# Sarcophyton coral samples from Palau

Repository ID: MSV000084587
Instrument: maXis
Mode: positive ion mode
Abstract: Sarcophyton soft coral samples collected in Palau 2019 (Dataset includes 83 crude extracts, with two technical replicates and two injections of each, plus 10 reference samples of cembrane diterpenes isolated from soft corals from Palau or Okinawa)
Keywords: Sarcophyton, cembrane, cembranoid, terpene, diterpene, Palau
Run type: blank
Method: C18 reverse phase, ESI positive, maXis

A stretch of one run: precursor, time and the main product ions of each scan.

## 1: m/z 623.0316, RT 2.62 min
{"MZ": [393.9635, 413.9711, 415.9648, 455.9833, 475.9893, 477.9854, 540.0034, 541.0068, 558.0142, 623.0321],
 "rel_int": [19.7, 9.8, 11.8, 16.4, 18.4, 31.5, 86.7, 9.3, 25.4, 100.0]}

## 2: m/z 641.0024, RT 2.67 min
{"MZ": [323.1870, 325.2030, 326.2019, 327.2177, 328.2230, 339.1857, 341.1999, 343.2126, 602.0201, 622.0305],
 "rel_int": [48.6, 86.8, 15.6, 85.1, 28.6, 47.6, 36.3, 31.1, 100.0, 27.3]}

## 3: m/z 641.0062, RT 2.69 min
{"MZ": [325.2020, 326.2065, 327.2186, 328.2257, 339.1815, 341.1974, 343.2111, 539.9977, 602.0245, 622.0242],
 "rel_int": [72.0, 23.0, 48.7, 21.3, 58.0, 25.4, 15.3, 16.5, 100.0, 23.0]}

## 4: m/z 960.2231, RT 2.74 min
{"MZ": [339.1823, 340.1855, 341.1989, 342.2027, 343.2148, 357.1919, 644.0112, 645.0143],
 "rel_int": [52.7, 8.9, 58.7, 9.7, 8.4, 5.3, 100.0, 13.7]}

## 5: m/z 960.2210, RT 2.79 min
{"MZ": [339.1822, 340.1864, 341.1994, 342.2060, 343.2129, 357.1960, 644.0118, 645.0179, 646.0106],
 "rel_int": [57.7, 9.0, 61.2, 7.0, 4.8, 7.2, 100.0, 20.2, 4.6]}

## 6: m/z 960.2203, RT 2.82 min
{"MZ": [339.1818, 340.1856, 341.1998, 342.2034, 343.2201, 357.1941, 644.0104, 645.0138],
 "rel_int": [76.0, 14.4, 61.7, 15.7, 7.5, 10.5, 100.0, 21.4]}

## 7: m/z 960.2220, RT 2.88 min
{"MZ": [337.1680, 339.1844, 340.1850, 341.1969, 342.2035, 343.2135, 357.1969, 358.1958, 644.0118, 645.0162],
 "rel_int": [6.7, 74.6, 15.8, 55.0, 9.7, 8.2, 6.6, 6.6, 100.0, 17.4]}

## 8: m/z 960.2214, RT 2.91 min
{"MZ": [339.1812, 340.1868, 341.2006, 342.2017, 343.2120, 344.2121, 357.1889, 644.0131, 645.0078],
 "rel_int": [64.6, 10.0, 48.2, 9.0, 10.7, 4.2, 5.0, 100.0, 11.6]}

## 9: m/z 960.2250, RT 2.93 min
{"MZ": [339.1858, 340.1875, 341.1967, 342.2047, 343.2178, 357.1929, 644.0101, 645.0114],
 "rel_int": [52.1, 11.2, 54.3, 15.0, 15.2, 7.1, 100.0, 16.5]}

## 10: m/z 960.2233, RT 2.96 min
{"MZ": [339.1833, 340.1850, 341.1975, 342.1998, 343.2090, 357.1982, 644.0103, 645.0208],
 "rel_int": [85.4, 19.3, 73.7, 15.4, 10.8, 12.5, 100.0, 9.0]}

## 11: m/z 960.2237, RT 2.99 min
{"MZ": [325.2031, 339.1837, 340.1889, 341.1976, 342.2066, 343.2138, 357.1949, 358.1964, 644.0110, 645.0129],
 "rel_int": [6.5, 72.0, 11.8, 73.7, 13.0, 12.5, 6.7, 7.7, 100.0, 23.2]}

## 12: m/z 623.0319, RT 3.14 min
{"MZ": [331.9439, 393.9632, 413.9701, 415.9655, 455.9814, 475.9896, 477.9852, 540.0042, 558.0142, 623.0319],
 "rel_int": [8.6, 18.1, 11.2, 10.5, 13.3, 17.3, 31.7, 81.4, 27.0, 100.0]}

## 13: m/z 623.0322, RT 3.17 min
{"MZ": [393.9626, 413.9691, 415.9658, 455.9811, 475.9902, 477.9848, 540.0038, 541.0065, 558.0156, 623.0321],
 "rel_int": [16.9, 11.8, 10.5, 16.7, 18.8, 33.7, 80.5, 10.9, 26.0, 100.0]}

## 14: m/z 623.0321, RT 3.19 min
{"MZ": [393.9633, 413.9698, 415.9655, 455.9830, 475.9892, 477.9849, 540.0035, 541.0045, 558.0164, 623.0315],
 "rel_int": [18.1, 11.0, 11.5, 13.8, 15.2, 32.6, 80.5, 9.7, 26.3, 100.0]}

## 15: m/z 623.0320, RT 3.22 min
{"MZ": [331.9429, 393.9642, 413.9704, 415.9653, 455.9820, 475.9890, 477.9846, 540.0036, 558.0146, 623.0319],
 "rel_int": [11.5, 21.3, 13.8, 10.7, 21.1, 20.8, 35.4, 92.5, 28.7, 100.0]}

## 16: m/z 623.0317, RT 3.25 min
{"MZ": [393.9623, 413.9714, 415.9650, 455.9832, 475.9897, 477.9852, 540.0039, 541.0055, 558.0152, 623.0319],
 "rel_int": [17.0, 10.4, 10.2, 17.4, 18.6, 33.2, 81.4, 10.3, 27.5, 100.0]}

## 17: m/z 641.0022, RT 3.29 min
{"MZ": [323.1859, 325.2014, 326.1995, 327.2206, 328.2286, 339.1786, 341.1932, 599.1382, 602.0206, 622.0187],
 "rel_int": [17.2, 81.3, 19.0, 94.2, 24.6, 18.0, 44.7, 17.8, 100.0, 18.4]}

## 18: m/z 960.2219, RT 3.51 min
{"MZ": [339.1821, 340.1881, 341.1964, 342.2040, 343.2152, 357.1914, 622.0112, 644.0099, 645.0085, 742.7164],
 "rel_int": [58.2, 15.1, 70.7, 21.3, 14.6, 10.7, 5.4, 100.0, 16.9, 5.1]}

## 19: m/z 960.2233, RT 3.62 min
{"MZ": [339.1826, 340.1876, 341.1980, 342.1970, 343.2132, 357.1949, 522.8318, 644.0100, 645.0149, 646.0148],
 "rel_int": [85.8, 25.0, 82.8, 16.9, 7.5, 5.6, 5.1, 100.0, 25.8, 7.6]}

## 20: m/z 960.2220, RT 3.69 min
{"MZ": [325.2038, 339.1836, 340.1848, 341.1988, 342.2024, 343.2172, 344.1785, 357.1942, 644.0115, 645.0052],
 "rel_int": [10.6, 71.6, 14.1, 72.2, 13.6, 12.9, 6.2, 14.2, 100.0, 11.2]}

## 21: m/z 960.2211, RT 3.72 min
{"MZ": [339.1836, 340.1847, 341.1981, 342.2059, 343.2133, 357.1911, 644.0117, 645.0179],
 "rel_int": [45.4, 10.8, 43.5, 7.2, 9.4, 7.6, 100.0, 12.9]}

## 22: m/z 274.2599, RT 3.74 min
{"MZ": [70.0279, 84.9274, 88.0426, 102.0594, 106.0558, 156.9930, 158.9046, 256.2484, 257.2513, 274.2589],
 "rel_int": [6.3, 5.2, 9.3, 2.7, 3.9, 2.6, 6.0, 31.6, 4.1, 100.0]}

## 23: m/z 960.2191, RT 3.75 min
{"MZ": [80.9132, 339.1837, 340.1833, 341.1987, 342.2034, 343.2119, 357.1931, 358.2009, 644.0101, 645.0163],
 "rel_int": [4.1, 49.0, 15.8, 53.2, 5.7, 9.7, 12.3, 4.7, 100.0, 13.5]}

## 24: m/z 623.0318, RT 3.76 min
{"MZ": [331.9429, 393.9623, 413.9708, 415.9646, 455.9822, 475.9886, 477.9849, 540.0039, 558.0154, 623.0315],
 "rel_int": [10.6, 16.8, 12.7, 12.3, 18.7, 20.2, 34.7, 86.1, 28.1, 100.0]}

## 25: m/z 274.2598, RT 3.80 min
{"MZ": [84.9268, 88.0436, 102.0594, 106.0559, 186.8995, 212.2238, 230.2315, 256.2481, 257.2521, 274.2596],
 "rel_int": [2.8, 4.4, 4.4, 6.9, 1.7, 2.4, 4.5, 25.6, 4.0, 100.0]}

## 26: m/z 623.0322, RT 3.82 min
{"MZ": [393.9637, 413.9706, 415.9657, 455.9829, 475.9888, 477.9849, 540.0038, 541.0054, 558.0156, 623.0314],
 "rel_int": [16.8, 11.7, 11.9, 15.8, 18.2, 31.4, 87.6, 10.3, 25.7, 100.0]}

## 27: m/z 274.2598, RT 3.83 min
{"MZ": [88.0428, 102.0615, 106.0565, 158.9032, 176.9151, 214.9004, 230.2330, 256.2470, 257.2522, 274.2596],
 "rel_int": [6.5, 5.9, 12.8, 5.9, 3.1, 4.6, 3.4, 21.0, 3.7, 100.0]}

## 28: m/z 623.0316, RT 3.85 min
{"MZ": [331.9422, 393.9636, 413.9686, 415.9661, 455.9818, 475.9894, 477.9848, 540.0031, 558.0153, 623.0317],
 "rel_int": [11.8, 20.1, 12.4, 13.3, 16.7, 19.3, 34.5, 89.0, 27.1, 100.0]}

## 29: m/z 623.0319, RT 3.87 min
{"MZ": [393.9632, 413.9705, 415.9654, 455.9826, 475.9895, 477.9859, 540.0033, 541.0051, 558.0153, 623.0319],
 "rel_int": [19.5, 12.2, 11.6, 15.5, 20.3, 33.3, 88.6, 10.8, 25.8, 100.0]}

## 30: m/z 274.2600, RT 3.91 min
{"MZ": [84.9261, 88.0431, 106.0571, 158.9028, 194.9294, 210.9335, 255.2370, 256.2487, 272.2401, 274.2582],
 "rel_int": [19.7, 14.4, 12.0, 8.5, 6.3, 8.8, 8.1, 27.3, 9.9, 100.0]}

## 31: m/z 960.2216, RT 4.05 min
{"MZ": [226.9354, 337.1695, 339.1799, 340.1830, 341.1994, 343.2063, 357.1908, 608.8181, 644.0128, 645.0090],
 "rel_int": [7.9, 6.7, 64.1, 13.1, 55.8, 10.3, 5.4, 5.2, 100.0, 27.4]}

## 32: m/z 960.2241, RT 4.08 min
{"MZ": [339.1840, 340.1823, 341.1999, 342.2022, 343.2094, 344.2139, 357.1979, 644.0115, 645.0078],
 "rel_int": [74.3, 14.7, 52.8, 17.9, 10.7, 5.1, 7.7, 100.0, 14.9]}

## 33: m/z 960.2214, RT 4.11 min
{"MZ": [326.2031, 339.1818, 340.1841, 341.1982, 342.2075, 343.2113, 357.1919, 644.0099, 645.0133, 646.0089],
 "rel_int": [5.4, 55.7, 21.4, 64.4, 18.3, 6.6, 11.4, 100.0, 14.6, 6.1]}

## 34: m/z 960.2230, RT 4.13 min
{"MZ": [325.2000, 339.1811, 340.1820, 341.1991, 342.2015, 343.2128, 357.1973, 644.0101, 645.0165, 646.0280],
 "rel_int": [4.9, 53.5, 16.1, 44.3, 16.0, 7.7, 14.6, 100.0, 9.5, 5.6]}

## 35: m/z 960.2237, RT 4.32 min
{"MZ": [339.1830, 340.1843, 341.1983, 342.1950, 343.2059, 344.2198, 644.0120, 645.0105],
 "rel_int": [62.7, 12.5, 68.4, 5.3, 15.1, 8.5, 100.0, 10.8]}

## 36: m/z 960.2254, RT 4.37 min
{"MZ": [327.2123, 339.1820, 340.1877, 341.2003, 342.2015, 343.2150, 357.1968, 644.0121, 645.0195],
 "rel_int": [4.6, 64.7, 8.5, 57.7, 6.8, 9.1, 10.8, 100.0, 12.3]}

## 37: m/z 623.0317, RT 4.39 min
{"MZ": [331.9418, 393.9628, 413.9701, 415.9658, 455.9817, 475.9890, 477.9850, 540.0037, 558.0153, 623.0316],
 "rel_int": [10.6, 19.3, 11.5, 11.3, 12.7, 20.5, 30.4, 84.2, 27.6, 100.0]}

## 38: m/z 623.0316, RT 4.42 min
{"MZ": [331.9435, 393.9630, 413.9698, 415.9658, 455.9820, 475.9877, 477.9845, 540.0037, 558.0149, 623.0312],
 "rel_int": [11.0, 18.6, 11.4, 11.3, 16.6, 19.0, 31.9, 85.6, 24.4, 100.0]}

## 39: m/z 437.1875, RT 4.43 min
{"MZ": [188.8977, 303.1079, 437.1869],
 "rel_int": [6.7, 10.5, 100.0]}

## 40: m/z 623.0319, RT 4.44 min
{"MZ": [393.9625, 413.9691, 415.9671, 455.9825, 475.9892, 477.9860, 540.0037, 541.0074, 558.0145, 623.0312],
 "rel_int": [17.0, 10.9, 12.3, 17.5, 19.1, 30.6, 82.0, 11.4, 29.2, 100.0]}

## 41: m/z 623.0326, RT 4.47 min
{"MZ": [393.9627, 413.9693, 415.9659, 455.9818, 475.9898, 477.9845, 540.0037, 541.0075, 558.0151, 623.0316],
 "rel_int": [19.6, 11.1, 10.0, 14.9, 18.1, 30.7, 80.9, 11.8, 26.7, 100.0]}

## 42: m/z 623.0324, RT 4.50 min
{"MZ": [393.9628, 413.9696, 415.9658, 455.9822, 475.9899, 477.9848, 540.0035, 541.0071, 558.0146, 623.0321],
 "rel_int": [17.5, 10.3, 10.2, 15.8, 18.3, 30.9, 83.1, 10.7, 26.6, 100.0]}

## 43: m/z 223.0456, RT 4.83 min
{"MZ": [158.9429, 176.9601, 180.9568, 190.9814, 191.9805, 207.0130, 208.0195, 208.9926, 209.9956, 210.9893],
 "rel_int": [9.9, 14.6, 9.9, 100.0, 27.6, 81.0, 10.3, 56.1, 23.0, 10.7]}

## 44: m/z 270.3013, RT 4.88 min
{"MZ": [84.9259, 102.0972, 105.0397, 119.0559, 160.8971, 184.1825, 186.2007, 187.2023, 224.9184, 270.3014],
 "rel_int": [1.8, 3.5, 2.1, 1.6, 1.5, 3.0, 35.9, 3.7, 1.9, 100.0]}

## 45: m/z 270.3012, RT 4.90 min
{"MZ": [102.0965, 184.1840, 186.2007, 187.2048, 270.3008],
 "rel_int": [3.0, 2.3, 30.3, 2.7, 100.0]}

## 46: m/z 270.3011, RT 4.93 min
{"MZ": [102.0968, 184.1839, 186.2002, 187.2024, 270.3007],
 "rel_int": [3.6, 3.2, 31.7, 4.4, 100.0]}

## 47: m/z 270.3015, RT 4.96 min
{"MZ": [93.0381, 102.0966, 119.0560, 160.8996, 184.1845, 186.2008, 187.2041, 270.3013],
 "rel_int": [1.4, 3.6, 2.2, 1.4, 3.6, 32.8, 4.7, 100.0]}

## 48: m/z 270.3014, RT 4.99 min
{"MZ": [97.9591, 102.0964, 107.0576, 144.9673, 160.8948, 184.1841, 186.2003, 187.2021, 200.0421, 270.3009],
 "rel_int": [2.0, 3.2, 1.9, 1.6, 1.6, 3.5, 30.5, 6.1, 1.6, 100.0]}

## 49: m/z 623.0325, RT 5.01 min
{"MZ": [331.9425, 393.9629, 413.9713, 415.9661, 455.9832, 475.9894, 477.9855, 540.0044, 558.0149, 623.0318],
 "rel_int": [10.9, 20.6, 12.6, 13.6, 18.7, 21.7, 32.7, 94.8, 30.2, 100.0]}

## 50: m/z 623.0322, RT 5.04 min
{"MZ": [393.9633, 413.9702, 415.9665, 455.9821, 475.9906, 477.9846, 540.0037, 541.0061, 558.0159, 623.0314],
 "rel_int": [19.0, 12.8, 9.8, 16.3, 17.3, 32.4, 84.0, 10.7, 26.8, 100.0]}

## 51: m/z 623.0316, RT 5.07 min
{"MZ": [331.9433, 393.9620, 413.9688, 415.9650, 455.9829, 475.9892, 477.9851, 540.0037, 558.0167, 623.0320],
 "rel_int": [9.6, 18.1, 11.0, 11.9, 15.1, 17.6, 30.5, 78.4, 27.7, 100.0]}

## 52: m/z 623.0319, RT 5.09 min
{"MZ": [331.9429, 393.9629, 413.9711, 415.9651, 455.9822, 475.9889, 477.9854, 540.0040, 558.0154, 623.0314],
 "rel_int": [9.5, 18.8, 13.1, 9.4, 13.9, 16.9, 33.1, 81.3, 27.1, 100.0]}

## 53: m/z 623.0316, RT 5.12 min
{"MZ": [331.9434, 393.9618, 413.9709, 415.9655, 455.9814, 475.9887, 477.9853, 540.0039, 558.0154, 623.0319],
 "rel_int": [11.0, 20.6, 12.2, 11.4, 17.1, 19.8, 34.2, 88.4, 30.5, 100.0]}

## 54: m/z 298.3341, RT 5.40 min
{"MZ": [105.0406, 109.0725, 119.0556, 145.0762, 157.0793, 159.0583, 161.0744, 186.1997, 187.2055, 298.3345],
 "rel_int": [11.6, 10.8, 11.8, 9.1, 15.2, 8.3, 8.6, 49.5, 9.0, 100.0]}

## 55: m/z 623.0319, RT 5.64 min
{"MZ": [393.9621, 413.9696, 415.9657, 455.9828, 475.9895, 477.9846, 540.0038, 541.0052, 558.0146, 623.0320],
 "rel_int": [19.8, 13.0, 13.4, 18.1, 19.4, 31.0, 86.7, 11.1, 27.7, 100.0]}

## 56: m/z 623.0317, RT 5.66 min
{"MZ": [331.9432, 393.9633, 413.9696, 455.9827, 475.9883, 477.9848, 540.0037, 541.0060, 558.0161, 623.0318],
 "rel_int": [9.6, 20.2, 9.9, 14.7, 17.3, 32.0, 81.7, 9.6, 23.6, 100.0]}

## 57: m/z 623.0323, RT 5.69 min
{"MZ": [331.9439, 393.9634, 413.9702, 415.9663, 455.9818, 475.9900, 477.9849, 540.0040, 558.0159, 623.0321],
 "rel_int": [10.1, 17.4, 11.6, 12.4, 18.3, 18.9, 34.1, 93.7, 26.5, 100.0]}

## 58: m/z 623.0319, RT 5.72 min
{"MZ": [331.9434, 393.9639, 413.9691, 415.9659, 455.9812, 475.9890, 477.9853, 540.0040, 558.0151, 623.0314],
 "rel_int": [9.1, 16.9, 9.6, 11.1, 14.2, 18.3, 29.3, 84.4, 23.6, 100.0]}

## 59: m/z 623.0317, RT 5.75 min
{"MZ": [393.9636, 413.9705, 415.9659, 455.9829, 475.9893, 477.9859, 540.0040, 541.0070, 558.0151, 623.0323],
 "rel_int": [18.1, 11.3, 11.8, 16.2, 20.2, 32.6, 83.0, 10.1, 27.1, 100.0]}

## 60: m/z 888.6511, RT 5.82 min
{"MZ": [104.0764, 184.0535, 339.1837, 482.3578, 510.3942, 520.5071, 644.9950, 871.6406, 888.6522],
 "rel_int": [37.4, 26.8, 6.8, 26.3, 18.2, 8.7, 7.0, 5.5, 100.0]}

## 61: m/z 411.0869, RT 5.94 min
{"MZ": [206.9141, 207.0089, 255.0766, 282.8980, 355.2103, 411.0857],
 "rel_int": [6.3, 5.1, 5.1, 5.2, 5.3, 100.0]}

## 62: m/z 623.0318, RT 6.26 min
{"MZ": [331.9436, 393.9635, 413.9712, 415.9662, 455.9826, 475.9875, 477.9856, 540.0035, 558.0149, 623.0323],
 "rel_int": [11.5, 22.1, 11.9, 12.9, 18.5, 17.8, 32.6, 95.0, 32.4, 100.0]}

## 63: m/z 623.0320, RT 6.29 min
{"MZ": [331.9437, 393.9624, 413.9711, 415.9650, 455.9833, 475.9884, 477.9852, 540.0040, 558.0151, 623.0314],
 "rel_int": [10.0, 15.8, 10.1, 12.0, 14.0, 18.1, 28.6, 81.7, 26.8, 100.0]}

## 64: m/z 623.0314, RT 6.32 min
{"MZ": [393.9629, 413.9685, 415.9653, 455.9827, 475.9903, 477.9847, 540.0032, 541.0062, 558.0145, 623.0314],
 "rel_int": [19.5, 11.6, 12.6, 19.2, 16.8, 35.3, 80.3, 9.7, 26.1, 100.0]}

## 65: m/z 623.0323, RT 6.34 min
{"MZ": [393.9633, 413.9690, 415.9659, 455.9814, 475.9893, 477.9851, 540.0045, 541.0068, 558.0162, 623.0320],
 "rel_int": [17.2, 11.5, 10.4, 18.1, 17.4, 35.7, 84.0, 10.0, 28.2, 100.0]}

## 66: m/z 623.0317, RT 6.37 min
{"MZ": [331.9427, 393.9622, 413.9701, 415.9652, 455.9816, 475.9892, 477.9841, 540.0039, 558.0153, 623.0319],
 "rel_int": [10.8, 18.7, 13.6, 10.9, 19.4, 21.1, 33.6, 86.3, 28.9, 100.0]}

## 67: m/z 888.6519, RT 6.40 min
{"MZ": [104.0760, 184.0512, 482.3554, 483.3540, 510.3904, 511.3998, 520.5015, 544.3128, 870.6569, 888.6502],
 "rel_int": [39.7, 35.1, 34.6, 10.2, 20.1, 14.3, 11.7, 9.6, 11.8, 100.0]}

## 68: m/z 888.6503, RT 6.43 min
{"MZ": [104.0760, 184.0516, 482.3598, 483.3531, 502.4924, 510.3907, 520.5026, 572.3423, 871.6415, 888.6498],
 "rel_int": [50.5, 24.9, 21.2, 6.0, 8.9, 17.4, 7.2, 6.0, 5.3, 100.0]}

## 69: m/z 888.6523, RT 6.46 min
{"MZ": [104.0773, 184.0506, 350.0335, 482.3565, 483.3623, 510.3857, 518.4868, 520.5144, 870.6307, 888.6533],
 "rel_int": [42.4, 11.4, 6.8, 22.6, 9.9, 14.5, 7.8, 6.9, 10.2, 100.0]}

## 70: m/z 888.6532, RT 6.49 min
{"MZ": [104.0763, 105.0791, 184.0511, 325.2026, 482.3631, 483.3613, 510.3908, 544.3207, 870.6213, 888.6521],
 "rel_int": [55.6, 7.4, 28.7, 7.4, 31.0, 9.0, 28.4, 7.8, 9.9, 100.0]}

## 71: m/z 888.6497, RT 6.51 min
{"MZ": [104.0764, 184.0521, 482.3576, 483.3582, 510.3875, 511.3878, 520.4945, 545.3270, 870.6346, 888.6523],
 "rel_int": [39.0, 19.4, 37.7, 10.2, 29.3, 6.7, 7.9, 8.2, 19.5, 100.0]}

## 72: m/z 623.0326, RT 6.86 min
{"MZ": [393.9633, 413.9701, 415.9654, 455.9833, 475.9894, 477.9860, 540.0040, 541.0081, 558.0142, 623.0317],
 "rel_int": [18.5, 11.3, 11.0, 14.9, 17.7, 33.0, 82.0, 10.9, 28.5, 100.0]}

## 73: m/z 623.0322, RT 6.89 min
{"MZ": [331.9420, 393.9639, 413.9694, 455.9814, 475.9903, 477.9845, 540.0035, 541.0056, 558.0154, 623.0314],
 "rel_int": [8.7, 18.1, 12.7, 15.6, 18.3, 33.3, 82.0, 9.2, 27.3, 100.0]}

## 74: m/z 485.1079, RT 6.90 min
{"MZ": [229.2256, 257.9104, 308.0083, 340.1917, 485.1082],
 "rel_int": [2.1, 2.0, 2.0, 1.9, 100.0]}

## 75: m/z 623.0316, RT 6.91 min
{"MZ": [331.9433, 393.9630, 413.9691, 415.9668, 455.9829, 475.9891, 477.9848, 540.0040, 558.0148, 623.0325],
 "rel_int": [10.2, 18.6, 11.9, 11.3, 15.3, 19.4, 32.3, 82.8, 25.8, 100.0]}

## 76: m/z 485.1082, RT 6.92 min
{"MZ": [184.0466, 211.0175, 225.0431, 485.1084],
 "rel_int": [0.8, 1.4, 1.0, 100.0]}

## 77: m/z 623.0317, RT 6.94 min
{"MZ": [393.9627, 413.9693, 415.9660, 455.9822, 475.9885, 477.9863, 540.0042, 541.0059, 558.0162, 623.0320],
 "rel_int": [18.2, 13.9, 11.3, 15.4, 19.4, 35.0, 81.8, 9.6, 27.1, 100.0]}

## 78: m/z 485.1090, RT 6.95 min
{"MZ": [374.1692, 402.9985, 485.1068],
 "rel_int": [2.7, 2.7, 100.0]}

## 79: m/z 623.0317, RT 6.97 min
{"MZ": [331.9432, 393.9623, 413.9709, 415.9658, 455.9824, 475.9902, 477.9851, 540.0035, 558.0159, 623.0313],
 "rel_int": [11.6, 21.3, 12.5, 12.3, 18.0, 22.0, 36.7, 92.3, 30.0, 100.0]}

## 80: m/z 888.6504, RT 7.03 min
{"MZ": [104.0766, 184.0525, 482.3548, 483.3597, 510.3917, 520.5099, 544.3129, 572.3521, 870.6445, 888.6514],
 "rel_int": [50.8, 19.9, 24.2, 12.3, 20.2, 12.0, 5.7, 6.1, 9.8, 100.0]}

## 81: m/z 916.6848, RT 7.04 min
{"MZ": [104.0757, 184.0514, 264.2506, 368.0322, 510.3851, 511.3923, 530.5392, 548.5388, 898.6556, 916.6843],
 "rel_int": [22.3, 11.3, 5.5, 7.6, 32.6, 17.0, 5.7, 7.1, 5.3, 100.0]}

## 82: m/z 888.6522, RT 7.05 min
{"MZ": [104.0769, 184.0525, 482.3561, 483.3582, 510.3893, 511.3923, 520.5082, 870.6401, 871.6518, 888.6505],
 "rel_int": [49.0, 20.4, 19.6, 6.8, 18.6, 9.1, 7.0, 6.3, 6.4, 100.0]}

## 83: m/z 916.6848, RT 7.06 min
{"MZ": [104.0760, 184.0535, 368.0395, 510.3886, 511.3941, 530.5274, 548.5392, 573.3475, 898.6747, 916.6813],
 "rel_int": [35.8, 17.5, 8.0, 41.3, 13.5, 9.0, 8.9, 5.6, 6.6, 100.0]}

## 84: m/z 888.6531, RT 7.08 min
{"MZ": [104.0769, 184.0524, 482.3558, 483.3631, 510.3890, 520.5068, 572.3486, 870.6422, 871.6411, 888.6514],
 "rel_int": [54.8, 21.8, 43.2, 8.1, 29.6, 9.2, 6.9, 8.1, 6.9, 100.0]}

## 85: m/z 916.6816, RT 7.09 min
{"MZ": [104.0761, 184.0543, 226.9364, 510.3900, 511.3929, 530.5265, 548.5347, 572.3456, 898.6805, 916.6791],
 "rel_int": [34.0, 28.3, 10.4, 29.8, 12.9, 6.8, 8.7, 9.7, 5.6, 100.0]}

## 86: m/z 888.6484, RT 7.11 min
{"MZ": [104.0760, 184.0521, 464.3507, 482.3551, 483.3580, 510.3875, 511.3906, 520.5023, 870.6360, 888.6463],
 "rel_int": [41.6, 18.3, 6.2, 23.9, 7.5, 27.4, 7.9, 8.5, 5.9, 100.0]}

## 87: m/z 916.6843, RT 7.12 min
{"MZ": [104.0769, 158.9374, 184.0505, 510.3874, 511.3910, 548.5338, 572.3497, 898.6644, 899.6857, 916.6824],
 "rel_int": [67.0, 6.3, 31.9, 56.1, 13.1, 13.0, 12.3, 8.5, 8.6, 100.0]}

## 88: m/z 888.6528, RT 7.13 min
{"MZ": [104.0762, 184.0531, 226.9320, 482.3540, 483.3566, 510.3881, 511.3918, 520.5115, 870.6326, 888.6516],
 "rel_int": [66.0, 27.7, 7.0, 27.8, 10.6, 29.4, 7.0, 8.0, 6.5, 100.0]}

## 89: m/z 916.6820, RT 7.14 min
{"MZ": [104.0770, 184.0527, 492.3655, 510.3867, 511.3880, 549.5427, 550.5568, 590.3801, 898.6780, 916.6817],
 "rel_int": [33.4, 23.2, 6.2, 49.2, 19.9, 5.7, 5.9, 6.5, 8.1, 100.0]}

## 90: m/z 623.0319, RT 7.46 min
{"MZ": [331.9435, 393.9623, 413.9698, 455.9824, 475.9883, 477.9849, 540.0038, 541.0083, 558.0149, 623.0314],
 "rel_int": [11.2, 18.5, 12.2, 16.4, 19.0, 31.7, 86.5, 10.6, 28.1, 100.0]}

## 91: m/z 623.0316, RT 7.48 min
{"MZ": [331.9432, 393.9631, 413.9683, 415.9657, 455.9821, 475.9884, 477.9840, 540.0038, 558.0148, 623.0317],
 "rel_int": [9.4, 19.0, 9.5, 10.4, 15.2, 19.9, 30.4, 82.6, 28.4, 100.0]}

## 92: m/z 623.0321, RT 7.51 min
{"MZ": [393.9621, 413.9697, 415.9644, 455.9829, 475.9901, 477.9860, 540.0041, 541.0056, 558.0148, 623.0324],
 "rel_int": [20.1, 11.3, 9.9, 17.8, 17.6, 34.1, 86.3, 10.4, 29.3, 100.0]}

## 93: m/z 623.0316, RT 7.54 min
{"MZ": [393.9637, 413.9689, 415.9656, 455.9818, 475.9896, 477.9848, 540.0046, 541.0087, 558.0156, 623.0323],
 "rel_int": [17.2, 11.0, 11.3, 13.8, 14.8, 30.3, 80.5, 9.7, 23.5, 100.0]}

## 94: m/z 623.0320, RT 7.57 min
{"MZ": [331.9433, 393.9632, 413.9698, 415.9662, 455.9820, 475.9890, 477.9851, 540.0038, 558.0151, 623.0314],
 "rel_int": [10.0, 16.2, 10.4, 10.2, 13.0, 17.6, 29.2, 78.4, 26.5, 100.0]}

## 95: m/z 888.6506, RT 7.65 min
{"MZ": [104.0768, 184.0510, 368.0349, 482.3547, 483.3568, 510.3877, 511.3921, 520.5028, 870.6416, 888.6517],
 "rel_int": [33.8, 22.7, 4.8, 23.4, 9.4, 22.8, 5.8, 5.9, 8.7, 100.0]}

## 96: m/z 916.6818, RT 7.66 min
{"MZ": [104.0762, 184.0506, 510.3890, 511.3893, 530.5388, 548.5287, 549.5414, 898.6780, 914.6403, 916.6857],
 "rel_int": [42.0, 24.7, 55.8, 15.3, 6.2, 12.3, 7.2, 8.0, 7.2, 100.0]}

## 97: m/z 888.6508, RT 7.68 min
{"MZ": [104.0756, 184.0523, 482.3549, 483.3591, 510.3863, 511.3907, 544.3231, 572.3549, 870.6404, 888.6516],
 "rel_int": [51.4, 25.1, 28.5, 6.7, 26.9, 8.2, 5.3, 4.7, 12.2, 100.0]}

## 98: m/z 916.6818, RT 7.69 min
{"MZ": [104.0759, 184.0504, 350.0327, 492.3791, 510.3909, 511.3898, 548.5400, 572.3470, 898.6669, 916.6847],
 "rel_int": [35.2, 16.9, 5.4, 5.4, 41.5, 14.6, 12.5, 7.1, 13.0, 100.0]}

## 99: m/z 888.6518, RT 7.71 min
{"MZ": [104.0772, 184.0532, 482.3577, 483.3636, 510.3889, 511.3967, 572.3542, 870.6461, 871.6598, 888.6531],
 "rel_int": [37.2, 15.1, 26.5, 9.1, 27.8, 9.0, 5.5, 9.2, 7.2, 100.0]}

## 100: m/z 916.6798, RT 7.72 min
{"MZ": [104.0759, 184.0524, 492.3827, 510.3898, 511.3944, 548.5360, 572.3478, 898.6752, 914.6447, 916.6853],
 "rel_int": [33.1, 15.0, 6.6, 72.5, 17.6, 13.7, 8.8, 6.8, 5.4, 100.0]}
